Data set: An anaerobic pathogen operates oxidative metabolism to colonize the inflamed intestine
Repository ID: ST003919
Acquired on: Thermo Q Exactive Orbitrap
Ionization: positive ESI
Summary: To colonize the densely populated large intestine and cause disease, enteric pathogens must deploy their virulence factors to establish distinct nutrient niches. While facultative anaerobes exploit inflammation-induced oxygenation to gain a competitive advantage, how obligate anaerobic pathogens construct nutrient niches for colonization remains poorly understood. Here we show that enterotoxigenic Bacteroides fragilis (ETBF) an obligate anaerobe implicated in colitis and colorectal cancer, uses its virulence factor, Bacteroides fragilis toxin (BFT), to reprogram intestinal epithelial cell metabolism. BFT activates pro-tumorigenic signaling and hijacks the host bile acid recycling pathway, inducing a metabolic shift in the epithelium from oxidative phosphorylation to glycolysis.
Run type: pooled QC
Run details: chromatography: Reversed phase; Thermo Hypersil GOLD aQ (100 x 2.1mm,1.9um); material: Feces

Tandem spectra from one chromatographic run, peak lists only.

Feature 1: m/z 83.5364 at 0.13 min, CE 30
strong (>30%): 73.4091 64.6090 62.8197

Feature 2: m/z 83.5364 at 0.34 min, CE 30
strong (>30%): 78.6009 72.9490 51.0635

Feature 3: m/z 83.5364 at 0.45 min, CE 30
strong (>30%): 69.1846 52.1945

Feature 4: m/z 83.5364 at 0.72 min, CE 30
strong (>30%): 74.3946 73.5913 68.3754 67.0608 66.8593 65.7417 64.9135 64.8665 60.8541 60.1317 58.6122 58.4296 58.2659 55.8766 55.2492 53.9571 53.5250 51.2822

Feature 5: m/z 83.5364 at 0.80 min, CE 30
strong (>30%): 75.6325 62.7950

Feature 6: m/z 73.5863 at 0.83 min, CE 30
strong (>30%): 72.0808 71.0292 58.0654 55.0546 51.0577
medium (5-30%): 70.0652 62.0241 56.0498
weak (<5%): 71.5297 68.0497 65.0732 62.5247 57.0338

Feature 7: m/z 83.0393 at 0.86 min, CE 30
strong (>30%): 71.0291 62.0240
medium (5-30%): 72.0278 63.0228 53.0189
weak (<5%): 80.0347 67.0217

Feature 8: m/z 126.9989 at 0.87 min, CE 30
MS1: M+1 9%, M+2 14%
strong (>30%): 121.9935 103.9830 85.9636 84.9602
medium (5-30%): 110.0088 102.9705 100.0245 85.9723 85.9461 67.9350
weak (<5%): 126.9992 118.0347 117.0397 110.0713 109.0284 105.0033 103.9560 98.0603 86.9933 84.0812 82.0144 68.9823

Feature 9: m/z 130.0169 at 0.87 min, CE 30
strong (>30%): 84.0813
medium (5-30%): 128.0194 120.0324 113.1155 110.0087 88.9530 85.0846
weak (<5%): 130.0169 102.0220 100.0245 88.9907 86.9932 84.9601 84.0450 82.0144 67.0543 56.0498

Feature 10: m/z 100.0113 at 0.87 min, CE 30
strong (>30%): 89.0021 88.0047 82.0143
medium (5-30%): 98.0075 97.0097 79.9964 78.9993 58.9329 57.9351
weak (<5%): 93.9463 84.0815 75.9355 67.9898 58.9981 58.9428 56.9651

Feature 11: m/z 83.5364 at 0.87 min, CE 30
strong (>30%): 72.0279 63.0228
medium (5-30%): 82.0144 71.0293 62.0240
weak (<5%): 81.0337 68.0205 54.0178 51.9856

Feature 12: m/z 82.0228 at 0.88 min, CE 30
strong (>30%): 71.0292 62.0240
medium (5-30%): 56.9651 53.0189
weak (<5%): 80.0348 67.0217

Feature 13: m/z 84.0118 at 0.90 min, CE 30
strong (>30%): 72.0279 63.0228
medium (5-30%): 84.0119
weak (<5%): 81.0337 68.0204 60.9956 60.9579 54.0176 51.9855

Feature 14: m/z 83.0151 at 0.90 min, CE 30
strong (>30%): 71.0292 62.0240
medium (5-30%): 72.0279 63.0228 53.0189
weak (<5%): 83.0148 80.0347 67.0218

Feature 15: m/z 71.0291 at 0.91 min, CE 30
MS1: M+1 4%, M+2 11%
strong (>30%): 71.0291 62.0240
medium (5-30%): 62.5244 56.9651
weak (<5%): 67.9982 67.0218 59.5214 59.0065 58.9981 58.9610 58.5048 53.0189 50.5162

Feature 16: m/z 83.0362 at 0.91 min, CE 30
strong (>30%): 71.0292 62.0240
medium (5-30%): 72.0279 63.0228 53.0189
weak (<5%): 80.0347 67.0216

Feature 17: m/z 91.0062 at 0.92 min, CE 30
strong (>30%): 82.0143 56.9651
medium (5-30%): 88.0048 80.0347 79.0181 71.0293 70.0128 61.0075
weak (<5%): 89.0023 81.0302 79.9967 78.9991 60.0446 57.9350

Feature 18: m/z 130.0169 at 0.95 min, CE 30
strong (>30%): 84.0813
weak (<5%): 88.9530 84.0449

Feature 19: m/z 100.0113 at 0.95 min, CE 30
strong (>30%): 89.0021 88.0047 82.0143 78.9993
medium (5-30%): 97.0100 79.9964 58.9329 57.9351
weak (<5%): 98.0071 87.0756 84.0812 75.9356 74.9381 67.9899 60.0447 58.9982 58.9429 56.9651

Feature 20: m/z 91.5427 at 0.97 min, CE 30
strong (>30%): 82.0144
medium (5-30%): 89.0018 80.0349 79.9970 71.0293 56.9652

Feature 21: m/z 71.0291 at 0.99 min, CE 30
strong (>30%): 71.0291 62.0240
medium (5-30%): 56.9650
weak (<5%): 68.0117 67.9983 67.5100 62.5247 59.5214 59.0064 58.9981 58.9611 58.5049 53.0190 50.5163

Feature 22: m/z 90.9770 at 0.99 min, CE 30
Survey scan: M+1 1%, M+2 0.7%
strong (>30%): 90.9771 88.5038 58.5049 56.9651
medium (5-30%): 80.8093 63.4412 57.1816 51.4597

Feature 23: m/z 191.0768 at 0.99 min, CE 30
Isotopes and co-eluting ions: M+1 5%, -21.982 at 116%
strong (>30%): 191.0767
medium (5-30%): 122.9245
weak (<5%): 105.9630 84.0812

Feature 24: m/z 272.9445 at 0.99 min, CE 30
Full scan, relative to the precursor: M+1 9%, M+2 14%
strong (>30%): 90.9770
medium (5-30%): 204.9573
weak (<5%): 205.0936 201.1237 130.0867 84.0813

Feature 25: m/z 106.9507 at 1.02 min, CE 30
strong (>30%): 61.0481 60.0446 57.5723

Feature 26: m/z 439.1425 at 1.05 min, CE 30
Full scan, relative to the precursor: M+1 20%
strong (>30%): 439.1423
medium (5-30%): 277.0896

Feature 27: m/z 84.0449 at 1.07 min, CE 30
strong (>30%): 84.0450 56.0498
weak (<5%): 77.9521

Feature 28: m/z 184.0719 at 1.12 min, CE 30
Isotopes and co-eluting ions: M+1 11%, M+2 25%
strong (>30%): 184.0744 166.0622 138.0664
medium (5-30%): 140.0344 114.0551 104.1072 96.0447
weak (<5%): 156.0770 154.0504 140.0820 122.0599 122.0239 112.0871 112.0504 100.0397 84.0814 70.0652

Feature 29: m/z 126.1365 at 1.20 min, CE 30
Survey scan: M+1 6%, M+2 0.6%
strong (>30%): 126.1367 84.9602
medium (5-30%): 108.0113 84.0446 52.9154

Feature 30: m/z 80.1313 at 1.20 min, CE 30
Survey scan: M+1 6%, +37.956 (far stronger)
strong (>30%): 62.0889
medium (5-30%): 61.0921 60.0749 58.0703

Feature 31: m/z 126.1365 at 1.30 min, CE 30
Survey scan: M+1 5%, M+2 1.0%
strong (>30%): 126.1366 84.9602
medium (5-30%): 84.0448 62.0890 61.0922

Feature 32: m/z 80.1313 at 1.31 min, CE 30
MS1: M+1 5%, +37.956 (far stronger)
strong (>30%): 62.0889 61.0922
medium (5-30%): 60.0749 58.0702
weak (<5%): 60.0858 53.0390

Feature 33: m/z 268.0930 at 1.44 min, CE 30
strong (>30%): 136.0620
medium (5-30%): 197.0559
weak (<5%): 250.0822 179.0453

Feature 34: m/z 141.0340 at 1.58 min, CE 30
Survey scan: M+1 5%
strong (>30%): 141.0340
weak (<5%): 123.0236 113.9637 113.0258 97.9689 97.0312

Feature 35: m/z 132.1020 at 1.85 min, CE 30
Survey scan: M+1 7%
strong (>30%): 86.0969
weak (<5%): 132.1020

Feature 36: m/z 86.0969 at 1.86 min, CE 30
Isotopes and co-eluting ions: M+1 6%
strong (>30%): 86.0969
medium (5-30%): 69.0697
weak (<5%): 62.9063

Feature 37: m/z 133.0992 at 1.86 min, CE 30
strong (>30%): 87.1001
medium (5-30%): 86.0969

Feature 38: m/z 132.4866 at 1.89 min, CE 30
strong (>30%): 86.0969
medium (5-30%): 87.1002

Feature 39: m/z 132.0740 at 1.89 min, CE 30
strong (>30%): 86.0969

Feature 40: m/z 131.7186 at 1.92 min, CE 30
strong (>30%): 86.0969

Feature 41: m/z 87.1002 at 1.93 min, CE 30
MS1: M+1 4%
strong (>30%): 87.1002 69.0700
medium (5-30%): 72.9369 70.0733

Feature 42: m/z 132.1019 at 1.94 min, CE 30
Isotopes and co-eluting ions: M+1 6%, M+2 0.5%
strong (>30%): 86.0969
weak (<5%): 132.1024

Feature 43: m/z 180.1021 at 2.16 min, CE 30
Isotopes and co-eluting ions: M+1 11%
strong (>30%): 180.1020
weak (<5%): 162.0917

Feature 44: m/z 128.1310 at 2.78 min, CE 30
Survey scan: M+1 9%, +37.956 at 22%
strong (>30%): 128.1310
medium (5-30%): 109.0919 108.0856
weak (<5%): 110.0980 101.1202 100.1140 96.0862

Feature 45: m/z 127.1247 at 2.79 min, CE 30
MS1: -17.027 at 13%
strong (>30%): 127.1247
medium (5-30%): 108.0856
weak (<5%): 109.0921 107.0793 100.1140 99.1077

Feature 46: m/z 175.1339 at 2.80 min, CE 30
strong (>30%): 129.1345
medium (5-30%): 128.1297
weak (<5%): 158.1138 138.0907 127.1247

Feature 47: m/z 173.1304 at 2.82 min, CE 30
strong (>30%): 127.1248
medium (5-30%): 173.1306 126.1185

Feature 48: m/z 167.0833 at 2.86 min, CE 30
strong (>30%): 121.0842
medium (5-30%): 120.0809
weak (<5%): 132.0526

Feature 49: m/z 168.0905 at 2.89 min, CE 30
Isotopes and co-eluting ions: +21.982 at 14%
strong (>30%): 122.0878 120.0808
medium (5-30%): 168.0917 121.0843
weak (<5%): 151.0660 145.0100 139.9824 133.0550 131.0494

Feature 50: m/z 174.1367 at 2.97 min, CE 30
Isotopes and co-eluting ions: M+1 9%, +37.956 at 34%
strong (>30%): 128.1310
medium (5-30%): 174.1366 127.1247
weak (<5%): 114.0548 84.0808

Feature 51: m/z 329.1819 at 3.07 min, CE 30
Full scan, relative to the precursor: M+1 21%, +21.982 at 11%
strong (>30%): 329.1847 312.1554 295.1290 225.1236 215.1392 70.0652
medium (5-30%): 311.1715 311.1319 293.1207 270.1456 265.1275 253.1190 212.1030 195.0773 184.1083 182.0925 154.0975 136.1039 130.0859 129.1025 116.0707 110.0711 101.0709 87.0557 86.0969 84.0812 84.0447 72.0807
